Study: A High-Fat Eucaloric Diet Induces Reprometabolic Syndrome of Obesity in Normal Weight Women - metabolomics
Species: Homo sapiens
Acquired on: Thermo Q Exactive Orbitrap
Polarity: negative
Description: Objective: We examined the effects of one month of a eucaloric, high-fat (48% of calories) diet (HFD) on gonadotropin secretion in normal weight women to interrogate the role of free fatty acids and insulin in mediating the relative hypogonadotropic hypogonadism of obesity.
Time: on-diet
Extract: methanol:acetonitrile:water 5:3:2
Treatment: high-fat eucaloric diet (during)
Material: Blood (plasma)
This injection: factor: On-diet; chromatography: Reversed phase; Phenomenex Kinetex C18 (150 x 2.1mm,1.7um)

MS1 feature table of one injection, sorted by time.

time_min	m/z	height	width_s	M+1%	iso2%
0.65	296.992	4.9e4	2	-	-
0.65	218.067	4.7e4	1	-	-
0.65	99.044	4.5e4	2	-	-
0.65	186.038	4.3e4	3	-	-
0.65	222.062	3.6e4	2	-	-
0.65	307.115	3.5e4	2	-	-
0.65	254.044	3.4e4	1	-	-
0.65	261.979	3.3e4	3	-	-
0.65	237.062	3.3e4	2	-	-
0.65	255.072	3.2e4	2	-	-
0.65	269.052	3.2e4	2	-	-
0.65	296.110	2.9e4	1	-	-
0.65	242.076	2.7e4	2	-	-
0.65	546.041	2.6e4	3	-	-
0.65	249.047	2.5e4	1	-	-
0.65	294.976	2.4e4	1	-	-
0.65	226.056	2.4e4	2	-	-
0.65	527.067	2.3e4	3	-	-
0.65	488.035	2.2e4	3	-	-
0.65	200.053	1.9e4	3	-	-
0.66	102.055	1.2e5	2	-	-
0.66	153.016	1.1e5	4	-	-
0.66	72.016	9.1e4	3	-	-
0.66	139.000	6.6e4	4	-	-
0.66	247.044	6.1e4	3	-	-
0.66	144.065	5.3e4	1	-	-
0.66	321.080	4.2e4	3	-	-
0.66	187.022	3.4e4	4	-	-
0.66	242.052	3.1e4	3	-	-
0.66	217.048	2.8e4	1	-	-
0.66	253.057	2.6e4	2	-	-
0.66	144.029	2.4e4	5	-	-
0.66	355.136	1.7e4	2	-	-
0.66	293.049	1.6e4	2	-	-
0.66	188.986	3.0e5	2	-	-
0.66	367.106	2.2e5	2	13	-
0.66	201.038	6.9e4	4	-	-
0.66	366.109	5.9e4	2	-	-
0.66	304.000	3.6e4	6	-	-
0.66	132.065	3.3e4	3	-	-
